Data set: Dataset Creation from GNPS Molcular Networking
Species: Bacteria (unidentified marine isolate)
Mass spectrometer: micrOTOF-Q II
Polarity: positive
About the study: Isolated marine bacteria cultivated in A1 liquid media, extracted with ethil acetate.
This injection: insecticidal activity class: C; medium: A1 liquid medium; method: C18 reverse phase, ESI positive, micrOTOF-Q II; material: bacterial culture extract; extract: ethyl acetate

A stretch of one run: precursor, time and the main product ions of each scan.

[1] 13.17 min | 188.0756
mz:102.044 int:1000
mz:103.047 int:250
mz:117.055 int:344
mz:118.060 int:54
mz:128.048 int:257
mz:129.056 int:305
mz:130.056 int:98
mz:133.053 int:87
mz:160.074 int:82
mz:188.075 int:80

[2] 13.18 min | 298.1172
mz:140.060 int:323
mz:156.068 int:267
mz:180.068 int:255
mz:255.089 int:267
mz:256.099 int:721
mz:257.106 int:261
mz:266.083 int:528
mz:283.103 int:255
mz:284.102 int:1000
mz:298.118 int:478

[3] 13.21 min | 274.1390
mz:95.082 int:339
mz:98.057 int:331
mz:127.147 int:397
mz:144.074 int:463
mz:145.072 int:364
mz:147.056 int:380
mz:163.071 int:314
mz:271.999 int:587
mz:272.118 int:950
mz:274.142 int:1000

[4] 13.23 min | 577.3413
mz:97.068 int:68
mz:110.068 int:183
mz:111.060 int:70
mz:123.074 int:90
mz:253.121 int:74
mz:275.097 int:94
mz:286.083 int:82
mz:417.311 int:84
mz:454.725 int:90
mz:577.341 int:1000

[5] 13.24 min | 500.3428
mz:268.180 int:405
mz:317.219 int:355
mz:327.187 int:703
mz:378.278 int:1000
mz:385.259 int:438
mz:387.185 int:380
mz:455.335 int:380
mz:458.187 int:347
mz:498.314 int:678
mz:500.340 int:975

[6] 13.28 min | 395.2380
mz:95.085 int:63
mz:98.093 int:851
mz:107.083 int:32
mz:109.116 int:31
mz:270.210 int:35
mz:295.225 int:56
mz:338.302 int:41
mz:382.313 int:45
mz:393.210 int:32
mz:395.242 int:1000

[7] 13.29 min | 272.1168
mz:116.044 int:141
mz:117.083 int:110
mz:121.069 int:153
mz:128.043 int:99
mz:136.115 int:161
mz:161.057 int:107
mz:172.086 int:107
mz:244.071 int:158
mz:270.111 int:169
mz:272.114 int:1000

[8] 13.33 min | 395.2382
mz:95.083 int:62
mz:98.092 int:577
mz:101.058 int:94
mz:124.109 int:125
mz:325.302 int:72
mz:356.769 int:62
mz:382.303 int:120
mz:393.086 int:71
mz:393.283 int:66
mz:395.244 int:1000

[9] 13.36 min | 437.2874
mz:273.088 int:25
mz:277.132 int:33
mz:331.999 int:27
mz:335.223 int:25
mz:346.265 int:39
mz:360.342 int:27
mz:418.189 int:25
mz:419.267 int:94
mz:434.300 int:29
mz:437.283 int:1000

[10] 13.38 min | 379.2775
mz:108.136 int:949
mz:130.150 int:661
mz:148.920 int:813
mz:151.046 int:695
mz:280.079 int:882
mz:291.117 int:949
mz:298.086 int:1000
mz:336.101 int:780
mz:347.264 int:746
mz:370.885 int:627

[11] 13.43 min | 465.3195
mz:222.926 int:46
mz:290.077 int:35
mz:299.136 int:78
mz:300.211 int:41
mz:311.106 int:41
mz:382.043 int:36
mz:417.315 int:40
mz:435.087 int:35
mz:463.269 int:70
mz:465.321 int:1000

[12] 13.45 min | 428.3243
mz:98.086 int:105
mz:110.068 int:57
mz:130.058 int:64
mz:132.084 int:76
mz:258.070 int:53
mz:271.185 int:52
mz:296.125 int:75
mz:383.320 int:54
mz:410.304 int:129
mz:428.326 int:1000

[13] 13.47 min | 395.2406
mz:98.092 int:22
mz:103.053 int:7
mz:107.085 int:7
mz:133.105 int:6
mz:198.795 int:7
mz:365.227 int:11
mz:378.247 int:8
mz:379.281 int:6
mz:393.225 int:9
mz:395.241 int:1000

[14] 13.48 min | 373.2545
mz:271.208 int:80
mz:289.207 int:170
mz:301.217 int:247
mz:319.230 int:808
mz:320.222 int:190
mz:337.238 int:355
mz:338.232 int:76
mz:355.250 int:1000
mz:356.253 int:244
mz:373.252 int:188

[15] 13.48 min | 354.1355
mz:117.046 int:96
mz:139.022 int:94
mz:256.135 int:113
mz:290.123 int:619
mz:318.113 int:1000
mz:319.113 int:127
mz:336.145 int:281
mz:338.183 int:111
mz:339.072 int:100
mz:352.203 int:189

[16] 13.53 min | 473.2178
mz:117.062 int:77
mz:143.076 int:61
mz:145.094 int:88
mz:268.140 int:122
mz:296.138 int:1000
mz:297.146 int:202
mz:401.296 int:177
mz:412.325 int:116
mz:419.316 int:139
mz:456.205 int:90

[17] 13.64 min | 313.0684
mz:115.056 int:258
mz:121.022 int:242
mz:124.021 int:204
mz:128.063 int:242
mz:268.020 int:217
mz:269.082 int:200
mz:297.034 int:200
mz:298.043 int:1000
mz:298.145 int:212
mz:299.052 int:354

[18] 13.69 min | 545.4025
mz:105.064 int:204
mz:127.109 int:246
mz:303.233 int:237
mz:405.298 int:225
mz:437.334 int:369
mz:455.346 int:616
mz:456.356 int:303
mz:473.363 int:1000
mz:491.374 int:640
mz:492.355 int:231

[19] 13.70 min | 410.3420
mz:98.099 int:52
mz:110.091 int:69
mz:149.140 int:51
mz:293.042 int:54
mz:334.096 int:54
mz:368.023 int:55
mz:392.208 int:114
mz:394.012 int:52
mz:408.316 int:116
mz:410.338 int:1000

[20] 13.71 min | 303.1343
mz:130.074 int:737
mz:139.048 int:632
mz:159.101 int:619
mz:255.985 int:987
mz:269.124 int:697
mz:270.065 int:671
mz:271.089 int:1000
mz:287.127 int:737
mz:288.157 int:632
mz:290.071 int:606

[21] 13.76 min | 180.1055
mz:91.052 int:294
mz:96.041 int:1000
mz:105.067 int:270
mz:108.047 int:299
mz:110.058 int:635
mz:117.049 int:246
mz:120.047 int:373
mz:136.070 int:407
mz:138.055 int:394
mz:164.069 int:235

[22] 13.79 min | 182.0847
mz:92.044 int:260
mz:93.057 int:334
mz:96.042 int:814
mz:110.059 int:1000
mz:134.062 int:249
mz:136.072 int:426
mz:140.070 int:514
mz:164.072 int:620
mz:165.077 int:200
mz:182.086 int:546

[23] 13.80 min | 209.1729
mz:93.053 int:329
mz:94.065 int:306
mz:104.045 int:606
mz:107.060 int:871
mz:108.071 int:418
mz:115.054 int:488
mz:121.073 int:1000
mz:131.031 int:329
mz:135.092 int:382
mz:140.047 int:418

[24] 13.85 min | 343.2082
mz:95.043 int:34
mz:259.984 int:38
mz:262.142 int:30
mz:292.116 int:30
mz:301.164 int:30
mz:324.179 int:30
mz:327.137 int:31
mz:328.088 int:33
mz:341.204 int:48
mz:343.207 int:1000

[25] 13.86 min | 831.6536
mz:398.340 int:1000
mz:399.344 int:496
mz:400.355 int:171

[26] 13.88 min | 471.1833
mz:158.058 int:26
mz:281.100 int:77
mz:282.105 int:41
mz:299.107 int:70
mz:367.129 int:105
mz:368.158 int:17
mz:385.147 int:41
mz:386.165 int:19
mz:469.221 int:15
mz:471.183 int:1000

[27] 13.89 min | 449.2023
mz:91.053 int:214
mz:108.089 int:160
mz:177.788 int:144
mz:273.031 int:179
mz:293.118 int:148
mz:302.069 int:160
mz:329.178 int:167
mz:332.069 int:179
mz:417.309 int:195
mz:447.286 int:1000

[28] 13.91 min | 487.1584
mz:123.149 int:182
mz:129.051 int:169
mz:130.162 int:211
mz:132.167 int:145
mz:285.092 int:153
mz:323.105 int:153
mz:375.131 int:149
mz:380.184 int:157
mz:454.343 int:165
mz:487.158 int:1000

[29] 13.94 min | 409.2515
mz:105.068 int:17
mz:157.124 int:15
mz:186.859 int:10
mz:249.163 int:16
mz:275.893 int:11
mz:335.048 int:12
mz:374.239 int:13
mz:390.131 int:12
mz:407.218 int:12
mz:409.254 int:1000

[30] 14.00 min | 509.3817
mz:107.053 int:530
mz:271.199 int:430
mz:329.102 int:460
mz:345.256 int:470
mz:405.303 int:580
mz:455.343 int:1000
mz:473.346 int:590
mz:474.369 int:700
mz:492.386 int:550
mz:507.320 int:820
